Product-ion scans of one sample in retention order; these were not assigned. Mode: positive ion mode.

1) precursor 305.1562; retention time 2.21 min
Vs over 60%: 305.1598
M 5 to 25%: 207.0212 233.0439 244.9440 247.9884 248.0921 259.0585 263.9074 265.0113 281.8739 283.0313 287.9490 291.9278 303.1298

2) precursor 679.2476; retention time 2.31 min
Vs over 60%: 337.1051 365.1357
S 25 to 60%: 366.1395
M 5 to 25%: 338.1103 367.1462
W up to 5%: 223.0915 549.9697 554.9028 622.0221 628.1122

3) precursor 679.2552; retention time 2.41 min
Vs over 60%: 337.1058 365.1366
M 5 to 25%: 338.1109 366.1360 367.1346
W up to 5%: 194.8967 215.0042 219.9677 340.0773 391.0974 461.3032 462.4067 474.9274 486.0003 512.0486 519.4588 526.1174 527.9235 542.9057 544.2839 557.9413 561.0065 576.8795 577.2386 625.9744

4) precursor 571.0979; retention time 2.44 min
Vs over 60%: 301.0726
M 5 to 25%: 279.0888 293.0131 302.0746 303.0697
W up to 5%: 294.0155

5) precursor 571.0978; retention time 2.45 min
Vs over 60%: 301.0753
S 25 to 60%: 293.0111
M 5 to 25%: 271.0291 294.0155 302.0728 303.0732 365.1299
W up to 5%: 119.0573 204.0450 208.0134 226.0248 299.1099 337.1176 342.0579 387.0350 417.0340 422.2231 426.8597 431.9823 568.0833

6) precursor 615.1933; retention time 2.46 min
Vs over 60%: 337.1068
M 5 to 25%: 301.0742 338.1050 339.1066 492.0107 513.4375 554.5200
W up to 5%: 149.0557 244.0397 271.0302 272.0253 275.0739 285.0418 291.9926 314.9039 347.0110 349.9567 358.8867 366.9591 418.1855 459.1970 473.9733 493.9408 494.4580 525.0809 527.0138 541.2540 569.5456

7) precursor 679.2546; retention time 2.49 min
Vs over 60%: 365.1373
S 25 to 60%: 337.1038 366.1381
M 5 to 25%: 338.1071
W up to 5%: 80.9428 274.1785 324.9699 367.0684 390.0826 468.0337 488.2035 519.8901 537.9853 546.4688

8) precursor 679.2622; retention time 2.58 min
Vs over 60%: 365.1380
S 25 to 60%: 337.1077
M 5 to 25%: 338.1061 365.1821 366.1339 366.1535 367.1390
W up to 5%: 256.9374 330.9354 340.1183 341.0600 382.2029 402.9877 481.0011 485.0027 493.8476 530.3885 550.9603 555.4592 568.0156 575.5522 613.0598

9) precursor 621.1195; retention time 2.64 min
Vs over 60%: 337.1043
M 5 to 25%: 338.1071 393.9711 540.0075 558.0160
W up to 5%: 339.1119 475.9914 477.9924

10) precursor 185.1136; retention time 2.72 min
Vs over 60%: 185.1132
M 5 to 25%: 88.9475 101.9464 114.9500 117.0745 119.9670 132.9676 141.9588 143.9982 144.9895 145.0868 157.1346 160.9665 161.9665 162.0136 163.1141 178.9989 181.9554

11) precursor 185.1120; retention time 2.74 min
Vs over 60%: 185.1128
M 5 to 25%: 84.9548 131.9689 135.9404 145.0962 145.9280 152.0345 163.1137 164.0446 164.1155 167.0993 170.0476
W up to 5%: 158.9308 161.9421

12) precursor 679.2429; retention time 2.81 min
Vs over 60%: 365.1359
S 25 to 60%: 337.1068
M 5 to 25%: 338.1099 366.1347 367.1447 472.3159
W up to 5%: 334.0971 339.1067 366.1806 393.1841 474.9841 507.9454 622.0410

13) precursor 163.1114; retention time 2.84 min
Vs over 60%: 83.0763 105.0289 137.0524

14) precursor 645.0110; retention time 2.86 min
Vs over 60%: 337.1020 645.0199
S 25 to 60%: 177.0081 283.0205 342.9890 394.0992 405.2209 409.0778 448.4231 457.9635 493.9400 521.4299 559.9734 560.2754 602.5327
M 5 to 25%: 83.0783 240.9505 248.9719 273.0246 286.2214 321.1136 333.1985 340.8752 365.1290 378.0924 382.2019 446.8776 451.0821 452.0660 482.9261 485.5015 516.9869 519.9368 523.9373 533.0480 622.0032

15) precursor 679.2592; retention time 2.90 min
Vs over 60%: 365.1348
S 25 to 60%: 337.1025 366.1430
M 5 to 25%: 338.1142 367.1460
W up to 5%: 155.1047 261.9800 265.0206 339.3638 382.3622 383.1281 512.9397 589.1956

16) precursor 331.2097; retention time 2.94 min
Vs over 60%: 149.0578 331.2098
M 5 to 25%: 105.0283 165.0502 182.9864 203.0537 215.0202 224.8917 231.0562 268.0653 280.0103 281.9813 291.1158 329.2037
W up to 5%: 256.2347 302.9494

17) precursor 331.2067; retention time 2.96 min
Vs over 60%: 149.0569
M 5 to 25%: 105.0246 132.9832 150.0623 163.0753 168.9768 199.1132 210.9474 215.0279 254.9986 263.9456 282.0756 287.1202 304.0540 307.1171 329.1894 331.2079
W up to 5%: 197.0140 217.0205 311.0551

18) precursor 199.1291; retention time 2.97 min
Vs over 60%: 199.1286
M 5 to 25%: 95.0434 105.0289 114.9489 128.9483 137.0545 141.9461 146.9584 156.9628 158.9581 170.0562 176.0076 176.9658 183.0978 184.0477 197.0137

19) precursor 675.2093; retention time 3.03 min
Vs over 60%: 365.1364
S 25 to 60%: 333.0603 366.1422
M 5 to 25%: 337.1073
W up to 5%: 307.0068 497.6041 597.4727 621.0378

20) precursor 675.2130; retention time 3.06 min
Vs over 60%: 365.1379
S 25 to 60%: 337.1044
M 5 to 25%: 163.0707 333.0616 366.1354
W up to 5%: 338.1002

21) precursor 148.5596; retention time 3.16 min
Vs over 60%: 105.0264
M 5 to 25%: 109.0897 115.9963

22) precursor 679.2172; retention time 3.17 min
Vs over 60%: 365.1333
S 25 to 60%: 337.1067
M 5 to 25%: 338.1064 366.1428
W up to 5%: 75.0247 145.0285 365.0932 367.1439

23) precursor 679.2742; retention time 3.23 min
Vs over 60%: 365.1369
S 25 to 60%: 337.1051
M 5 to 25%: 338.1056 366.1360
W up to 5%: 339.1049 366.0873 583.0247 634.0474

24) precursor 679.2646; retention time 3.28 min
Vs over 60%: 365.1359
S 25 to 60%: 337.1036
M 5 to 25%: 338.1104 366.1385 367.1448
W up to 5%: 195.0147 345.0567 348.1216 391.3036 426.9706 451.9408 540.0139

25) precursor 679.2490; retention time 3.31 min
Vs over 60%: 365.1363
S 25 to 60%: 337.1047
M 5 to 25%: 338.1082 366.1432
W up to 5%: 339.1082 340.1047 365.2876 367.1413 369.9178 375.0340 515.0245

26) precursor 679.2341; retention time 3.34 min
Vs over 60%: 365.1354
S 25 to 60%: 337.1044
M 5 to 25%: 338.1055 366.1382
W up to 5%: 116.0360 336.0918 339.1166 346.9958 504.9295 517.2134 549.1102 617.9774 622.0292

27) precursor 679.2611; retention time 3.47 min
Vs over 60%: 337.1030 365.1373
S 25 to 60%: 366.1404
M 5 to 25%: 338.1088 339.1860 365.0871
W up to 5%: 161.0137 192.8774 210.1195 335.0453 336.6569 359.9319 367.1321 389.1443 401.8678 414.2287 484.9984 503.3076 569.9906 571.1379 577.9186 622.0231 632.0211

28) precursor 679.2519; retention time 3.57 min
Vs over 60%: 337.1049 365.1344
S 25 to 60%: 366.1434
M 5 to 25%: 338.1161 367.1458
W up to 5%: 440.9209 447.0937 487.0988 512.0551 537.4641 610.0411

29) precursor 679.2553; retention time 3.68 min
Vs over 60%: 365.1375
S 25 to 60%: 337.1031 366.1385
M 5 to 25%: 338.1060 367.1378
W up to 5%: 149.0575 167.0228 269.0951 365.2211 391.8950 516.0488 525.9678 597.9470 639.8332 658.6970

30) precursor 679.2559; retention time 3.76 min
Vs over 60%: 365.1356
S 25 to 60%: 337.1037
M 5 to 25%: 267.0518 338.1093 366.1392
W up to 5%: 149.0625 339.1082 363.0619 455.9583 460.0932 479.0315 579.4857

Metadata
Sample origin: Homo sapiens
Acquired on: maXis
Run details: run type: standard
Data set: DrugMetabolism
Accession: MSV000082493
